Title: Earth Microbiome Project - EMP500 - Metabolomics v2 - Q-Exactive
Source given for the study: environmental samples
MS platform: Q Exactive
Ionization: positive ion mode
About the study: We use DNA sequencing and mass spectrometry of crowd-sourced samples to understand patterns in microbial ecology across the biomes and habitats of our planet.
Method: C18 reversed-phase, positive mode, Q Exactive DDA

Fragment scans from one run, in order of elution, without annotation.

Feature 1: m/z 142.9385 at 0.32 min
```text
55.935,6
60.951,33
82.945,9
87.993,4
97.076,33
100.024,4
101.025,10
101.071,5
101.977,9
102.022,7
106.004,16
114.115,4
119.036,7
119.988,100
124.015,4
129.020,22
137.998,78
142.939,9
```

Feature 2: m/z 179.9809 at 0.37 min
```text
56.965,2
82.014,10
100.024,100
118.035,42
121.089,7
123.040,3
156.965,3
174.938,3
174.976,4
179.981,41
```

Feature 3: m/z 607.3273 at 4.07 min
```text
89.060,25
133.086,10
218.000,6
325.849,7
607.330,100
```

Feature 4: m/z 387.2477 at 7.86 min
```text
104.992,51
327.227,100
387.248,28
```

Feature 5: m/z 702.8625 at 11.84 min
```text
90.977,50
158.964,59
226.951,100
294.938,3
362.925,11
```

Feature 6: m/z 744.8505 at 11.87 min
```text
64.978,54
158.965,4
200.952,100
208.988,4
226.951,6
336.928,30
365.778,3
404.916,4
451.187,4
709.566,3
```

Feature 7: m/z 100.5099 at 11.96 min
```text
57.935,17
58.943,5
59.061,5
59.931,100
72.937,21
75.946,8
89.002,27
90.948,15
93.956,7
98.007,15
```

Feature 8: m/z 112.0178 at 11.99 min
```text
70.942,100
88.004,4
88.952,69
89.002,58
98.007,27
106.963,17
```

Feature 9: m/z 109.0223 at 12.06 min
```text
51.941,3
67.935,100
68.943,4
72.937,4
77.001,7
85.945,6
86.006,39
90.948,3
95.012,3
103.956,4
```

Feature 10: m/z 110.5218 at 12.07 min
```text
72.937,4
77.999,17
87.004,100
88.004,14
90.948,5
96.009,6
97.009,6
108.958,2
```

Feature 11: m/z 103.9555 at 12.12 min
```text
58.066,2
60.987,5
62.929,36
78.997,15
97.008,100
99.003,8
```
